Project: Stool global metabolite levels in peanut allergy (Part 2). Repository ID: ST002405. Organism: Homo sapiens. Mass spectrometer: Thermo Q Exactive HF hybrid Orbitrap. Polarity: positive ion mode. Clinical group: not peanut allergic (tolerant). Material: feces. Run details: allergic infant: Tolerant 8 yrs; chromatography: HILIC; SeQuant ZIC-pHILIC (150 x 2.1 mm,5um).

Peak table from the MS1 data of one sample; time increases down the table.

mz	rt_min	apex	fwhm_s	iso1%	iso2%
160.043	6.97	1.2e5	17	-	-
192.069	6.97	1.2e5	8	-	-
144.040	6.97	1.2e5	11	-	-
346.151	6.97	1.1e5	24	-	-
265.118	6.97	1.1e5	10	-	-
185.056	6.97	1.1e5	11	-	-
266.123	6.97	1.1e5	23	-	-
192.087	6.97	1.1e5	11	-	-
184.118	6.98	6.0e5	16	-	-
240.122	6.98	5.9e5	25	-	-
189.074	6.98	5.1e5	16	-	-
144.071	6.98	4.4e5	11	-	-
236.112	6.98	4.1e5	27	-	-
208.064	6.98	3.2e5	27	-	-
232.118	6.98	3.0e5	21	-	-
196.097	6.98	2.5e5	8	-	-
241.127	6.98	2.1e5	24	-	-
95.061	6.98	1.8e5	19	-	-
285.143	6.98	1.4e5	10	-	-
178.054	6.98	1.4e5	20	-	-
252.109	6.98	1.4e5	28	-	-
159.113	6.98	1.3e5	17	-	-
346.148	6.98	1.2e5	39	-	-
226.089	6.98	1.2e5	22	-	-
336.237	6.98	1.1e5	21	-	-
157.097	6.98	1.1e5	16	-	-
175.111	7.01	5.7e5	9	-	-
144.070	7.01	3.8e5	10	-	-
292.140	7.01	3.7e5	55	-	-
206.139	7.01	3.6e5	37	-	-
248.112	7.01	3.1e5	90	-	-
308.123	7.01	2.4e5	33	-	-
151.097	7.01	2.1e5	15	-	-
163.133	7.01	2.0e5	73	-	-
314.125	7.01	1.9e5	9	-	-
201.076	7.01	1.8e5	17	-	-
372.188	7.01	1.8e5	26	-	-
243.133	7.01	1.8e5	26	-	-
125.072	7.01	1.7e5	18	-	-
177.112	7.01	1.5e5	10	-	-
180.102	7.01	1.4e5	17	-	-
272.148	7.01	1.4e5	22	-	-
241.068	7.01	1.4e5	5	-	-
155.090	7.01	1.0e5	12	-	-
154.050	7.03	5.0e5	20	-	-
292.138	7.03	4.7e5	47	-	-
142.063	7.03	3.7e5	16	-	-
315.103	7.03	3.7e5	15	-	-
212.104	7.03	2.2e5	16	-	-
213.099	7.03	2.2e5	56	-	-
263.112	7.03	2.2e5	15	-	-
232.128	7.03	2.0e5	22	-	-
326.036	7.03	1.9e5	11	-	-
276.143	7.03	1.8e5	24	-	-
128.107	7.03	1.7e5	11	-	-
123.044	7.03	1.5e5	18	-	-
202.144	7.03	1.4e5	15	-	-
287.144	7.03	1.1e5	24	-	-
278.125	7.03	1.1e5	38	-	-
131.082	7.03	1.0e5	14	-	-
254.113	7.03	1.0e5	15	-	-
134.081	7.03	1.0e5	22	-	-
253.128	7.03	1.0e5	16	-	-
310.151	7.05	3.0e5	25	-	-
280.140	7.05	2.3e5	51	-	-
302.134	7.05	1.3e5	21	-	-
199.071	7.05	1.2e5	5	-	-
295.127	7.05	1.2e5	67	-	-
90.092	7.05	1.2e5	42	-	-
211.108	7.05	1.2e5	25	-	-
310.148	7.07	3.4e5	18	-	-
205.119	7.07	2.8e5	26	-	-
314.122	7.07	2.4e5	23	-	-
233.114	7.07	2.2e5	21	-	-
216.135	7.07	1.9e5	4	-	-
263.109	7.07	1.7e5	21	-	-
224.096	7.07	1.7e5	22	-	-
256.083	7.07	1.6e5	16	-	-
232.130	7.07	1.4e5	22	-	-
228.097	7.07	1.3e5	46	-	-
101.060	7.07	1.1e5	45	-	-
298.148	7.07	1.0e5	6	-	-
167.057	7.07	9.9e4	17	-	-
176.071	7.07	9.9e4	13	-	-
202.108	7.09	3.7e5	23	20	-
155.082	7.09	2.7e5	16	-	-
156.102	7.09	2.4e5	27	-	-
241.129	7.09	2.3e5	15	-	-
152.128	7.09	2.1e5	46	-	-
116.071	7.09	2.1e5	26	-	-
308.120	7.09	2.1e5	38	-	-
231.085	7.09	1.7e5	15	-	-
302.124	7.09	1.6e5	11	-	-
245.185	7.09	1.6e5	15	-	-
234.077	7.09	1.4e5	45	-	-
202.144	7.09	1.4e5	20	-	-
153.066	7.09	1.3e5	21	-	-
149.023	7.09	1.3e5	13	-	-
323.159	7.09	1.2e5	22	-	-
312.154	7.09	1.2e5	11	-	-
269.150	7.09	1.2e5	43	-	-
406.147	7.09	1.1e5	17	-	-
318.190	7.12	6.6e5	26	20	-
175.054	7.12	3.1e5	15	-	-
315.106	7.12	2.3e5	24	-	-
167.082	7.12	2.2e5	24	-	-
264.145	7.12	2.2e5	49	-	-
200.128	7.12	1.8e5	23	-	-
256.080	7.12	1.7e5	19	-	-
233.112	7.12	1.6e5	29	-	-
245.187	7.12	1.6e5	16	-	-
210.113	7.12	1.5e5	23	-	-
177.066	7.12	1.5e5	25	-	-
222.079	7.12	1.4e5	23	-	-
231.106	7.12	1.3e5	15	-	-
204.087	7.14	2.3e5	28	-	-
174.034	7.14	1.9e5	11	-	-
210.133	7.14	1.5e5	4	-	-
184.061	7.14	1.4e5	13	-	-
223.145	7.14	1.3e5	29	-	-
157.069	7.14	1.1e5	9	-	-
635.308	7.14	1.1e5	26	-	-
205.119	7.16	2.7e5	12	-	-
199.108	7.16	2.2e5	23	-	-
192.069	7.16	1.1e5	19	-	-
262.130	7.19	5.2e5	25	-	-
262.127	7.19	4.9e5	26	-	-
72.082	7.19	3.0e5	64	-	-
138.043	7.19	2.9e5	16	-	-
230.113	7.19	2.6e5	18	-	-
189.132	7.19	2.3e5	21	-	-
229.155	7.19	1.9e5	16	-	-
187.108	7.19	1.6e5	16	-	-
226.120	7.19	1.4e5	21	-	-
201.077	7.19	1.4e5	13	-	-
214.118	7.19	1.0e5	23	-	-
262.164	7.21	6.4e5	25	-	-
171.113	7.21	6.0e5	113	-	-
262.166	7.21	5.2e5	28	-	-
201.124	7.21	4.7e5	21	-	-
198.113	7.21	3.6e5	20	-	-
114.056	7.21	3.3e5	15	-	-
128.071	7.21	3.2e5	19	-	-
259.130	7.21	2.9e5	46	-	-
137.075	7.21	2.0e5	16	-	-
268.138	7.21	1.8e5	27	-	-
443.232	7.21	1.6e5	23	-	-
227.129	7.21	1.5e5	9	-	-
87.045	7.21	1.4e5	19	-	-
81.053	7.21	1.3e5	8	-	-
171.066	7.21	1.2e5	28	-	-
303.106	7.21	1.2e5	7	-	-
173.025	7.21	1.1e5	19	-	-
230.114	7.23	3.6e5	16	-	-
147.066	7.23	2.9e5	19	-	-
175.108	7.23	2.8e5	14	-	-
154.073	7.23	2.0e5	17	-	-
372.185	7.23	1.9e5	26	-	-
279.169	7.23	1.8e5	29	-	-
192.087	7.23	1.6e5	13	-	-
232.083	7.23	1.4e5	16	-	-
205.127	7.23	1.3e5	11	-	-
202.071	7.23	1.2e5	17	-	-
276.146	7.23	1.2e5	37	-	-
228.099	7.23	1.2e5	25	-	-
259.080	7.23	1.1e5	23	-	-
148.061	7.25	3.2e5	24	-	-
224.113	7.25	2.0e5	26	-	-
267.122	7.25	1.5e5	18	-	-
174.036	7.25	1.5e5	8	-	-
209.122	7.25	1.1e5	23	-	-
229.069	7.25	1.1e5	24	-	-
211.072	7.25	1.0e5	12	-	-
260.114	7.27	4.7e5	24	-	-
186.113	7.27	4.5e5	20	-	-
216.087	7.27	3.8e5	26	-	-
205.119	7.27	2.4e5	12	-	-
263.162	7.27	2.2e5	17	-	-
222.080	7.27	1.7e5	19	-	-
443.227	7.27	1.7e5	26	-	-
234.078	7.27	1.6e5	26	-	-
243.097	7.27	1.1e5	24	-	-
173.627	7.30	5.0e5	19	18	-
223.144	7.30	1.5e5	28	-	-
138.019	7.30	1.3e5	25	-	-
89.108	7.32	4.1e5	35	-	-
260.112	7.32	3.9e5	42	-	-
227.138	7.32	2.5e5	25	-	-
279.172	7.32	1.8e5	19	-	-
263.159	7.32	1.7e5	22	-	-
158.093	7.32	1.6e5	5	-	-
112.051	7.32	1.5e5	17	-	-
192.087	7.32	1.4e5	18	-	-
227.140	7.34	3.1e5	29	-	-
182.045	7.34	1.9e5	14	-	-
176.129	7.34	1.6e5	15	-	-
139.098	7.37	1.7e5	9	-	-
130.087	7.37	1.2e5	12	-	-
132.066	7.37	1.2e5	11	-	-
281.151	7.37	1.2e5	23	-	-
